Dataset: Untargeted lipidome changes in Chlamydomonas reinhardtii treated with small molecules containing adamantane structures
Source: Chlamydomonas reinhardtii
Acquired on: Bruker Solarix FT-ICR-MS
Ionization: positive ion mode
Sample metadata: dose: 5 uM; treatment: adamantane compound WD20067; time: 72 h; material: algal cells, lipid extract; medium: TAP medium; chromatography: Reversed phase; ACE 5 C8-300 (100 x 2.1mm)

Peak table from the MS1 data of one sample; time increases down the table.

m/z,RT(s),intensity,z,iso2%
291.176,1495,2.3e6,-,-
580.707,1495,2.1e6,3,-
1488.974,1496,3.5e6,-,-
872.026,1496,4.7e6,1,-
1534.806,1496,3.3e6,-,-
174.324,1496,3.2e6,-,-
647.749,1496,2.2e6,-,-
435.702,1496,2.1e6,-,-
636.498,1496,2.0e6,1,-
1092.570,1496,1.8e6,-,-
872.280,1497,5.1e6,-,-
1511.994,1497,2.2e6,1,60
1436.069,1498,2.6e6,1,-
1569.977,1498,2.2e6,1,44
1490.013,1498,8.6e6,1,-
756.536,1498,8.4e6,1,-
217.898,1498,7.6e6,-,-
1466.026,1498,7.3e6,1,56
290.553,1498,5.8e6,-,-
1092.702,1498,4.4e6,1,-
1487.995,1498,3.8e6,-,-
871.111,1498,3.5e6,-,-
1235.986,1498,2.9e6,1,42
875.529,1498,2.4e6,-,-
217.902,1499,4.6e6,-,-
290.865,1499,4.4e6,-,-
435.851,1499,3.9e6,-,-
436.778,1499,3.8e6,-,-
290.878,1499,2.8e6,-,-
854.585,1499,1.9e6,1,-
938.555,1500,7.6e6,1,20
938.614,1500,7.1e6,1,22
1232.034,1500,5.7e6,1,-
217.906,1500,4.6e6,-,-
732.408,1500,4.0e6,-,-
636.465,1500,2.7e6,1,-
290.558,1500,2.1e6,-,-
1255.029,1500,2.1e6,1,51
744.561,1500,2.1e6,1,-
938.653,1500,7.0e6,1,20
893.490,1500,4.5e6,-,-
1487.901,1500,2.8e6,-,-
816.602,1500,2.2e6,-,-
469.291,1500,1.9e6,2,-
759.410,1500,1.8e6,-,-
938.479,1501,2.8e6,1,-
748.527,1501,2.6e6,1,-
1231.031,1502,7.0e6,-,-
964.666,1502,3.6e6,1,-
718.547,1502,2.6e6,-,-
964.563,1502,2.6e6,1,-
1613.018,1502,7.3e6,1,56
816.627,1502,4.8e6,-,-
790.612,1502,4.1e6,1,-
798.623,1502,3.8e6,1,-
1206.872,1502,2.9e6,-,-
1361.001,1502,2.2e6,1,-
366.312,1502,1.9e6,-,-
1408.948,1502,1.8e6,-,-
436.282,1503,8.7e6,-,-
290.550,1503,5.7e6,-,-
893.517,1503,3.7e6,-,-
1230.962,1503,2.9e6,-,-
764.599,1503,1.8e6,-,-
872.641,1504,7.9e6,1,-
612.529,1504,7.0e6,1,-
647.444,1504,5.0e6,1,-
1181.019,1504,4.4e6,1,40
435.830,1504,2.8e6,2,-
1211.984,1504,4.7e6,-,-
1094.585,1504,3.1e6,1,-
1214.038,1504,2.2e6,1,-
1407.947,1504,2.1e6,-,-
1310.990,1504,1.9e6,-,-
1274.951,1505,2.9e6,-,-
1207.874,1505,2.5e6,-,-
871.243,1506,3.9e6,-,-
353.272,1506,2.9e6,2,-
366.286,1506,2.9e6,2,-
1213.984,1506,2.9e6,-,-
854.662,1506,2.4e6,1,-
577.444,1506,2.3e6,1,-
1094.483,1506,3.3e6,1,26
612.504,1507,5.8e6,1,-
757.542,1507,3.6e6,-,-
1275.953,1507,2.4e6,1,-
613.548,1508,7.0e6,-,-
353.254,1508,6.5e6,2,-
1206.750,1508,5.8e6,1,36
798.599,1508,5.0e6,1,-
926.580,1508,2.5e6,1,-
577.473,1508,2.1e6,-,-
366.301,1508,2.0e6,2,-
366.279,1508,8.2e6,2,-
1212.981,1508,4.0e6,-,-
612.472,1508,3.4e6,1,-
1944.847,1508,3.0e6,-,-
252.846,1508,1.8e6,-,-
189.641,1509,3.5e6,-,-
843.651,1509,2.6e6,-,-
